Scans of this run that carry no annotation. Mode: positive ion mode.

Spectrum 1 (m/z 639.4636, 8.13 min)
265.2531 4
339.2887 81
340.2924 76
603.5340 9
604.5344 100
622.5472 16

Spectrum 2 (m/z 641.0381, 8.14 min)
339.2887 33
340.2935 60
341.2962 42
604.5366 5
605.5401 100
606.5420 8
623.5510 8

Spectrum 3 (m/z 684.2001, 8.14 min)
147.0652 2
207.0309 3
221.0831 6
266.9995 2
281.0522 4
295.1022 1
341.0183 22
355.0702 15
359.0283 2
400.9864 2
429.0887 33
684.2009 100

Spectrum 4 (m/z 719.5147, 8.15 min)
321.2095 30
339.2204 4
377.2374 4
602.5847 5
620.5994 2
659.4899 35
719.5191 100

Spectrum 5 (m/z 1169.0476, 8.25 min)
339.2892 29
419.3513 10
475.4112 24
531.4756 4
548.5033 31
603.5325 66
621.5438 10
638.5699 100
1169.0367 12

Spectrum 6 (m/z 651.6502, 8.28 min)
59.0637 30
309.3276 2
310.3114 3
327.3372 2
593.5952 15
649.5602 2
651.6475 100

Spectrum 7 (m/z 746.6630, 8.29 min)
83.0875 3
100.1130 31
184.0730 21
195.0365 2
262.2542 2
263.2549 2
347.2252 5
348.2324 2
605.5488 36
611.6074 1
628.6102 2
629.6027 22
647.6173 6
647.6335 2
686.4939 7
686.5302 3
744.1655 2
746.6618 100

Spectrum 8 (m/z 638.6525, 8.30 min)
309.3264 13
310.3115 25
327.3375 15
339.2903 73
593.5980 100
603.5355 79
621.5425 5
638.6443 23

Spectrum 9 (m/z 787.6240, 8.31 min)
116.9689 3
184.0738 16
185.0771 2
195.0364 38
593.5982 4
787.6130 100

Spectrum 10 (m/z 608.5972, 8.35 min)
236.2376 20
250.2528 20
264.2702 5
310.3147 5
324.3348 6
325.3296 6
509.5044 4
560.5795 5
572.5791 11
590.5863 100
591.5844 7
608.6052 54

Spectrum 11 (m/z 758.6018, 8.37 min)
184.0735 11
311.2589 2
313.2758 1
335.3332 1
339.2901 21
420.3242 11
446.3420 1
448.3544 1
462.2984 1
617.5872 7
740.5972 1
758.5920 100

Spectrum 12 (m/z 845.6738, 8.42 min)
59.0632 6
195.0358 17
253.0893 33
651.6485 100
660.5968 9
787.6210 32
845.6732 63

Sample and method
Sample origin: Homo sapiens
Run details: material: cultured liver cells; strain: Huh-7; method: positive mode QTOF
Data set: Metabolomics Workbench ST000665 - GNPS - Nonalcoholic fatty liver disease (NAFLD) Studies
MassIVE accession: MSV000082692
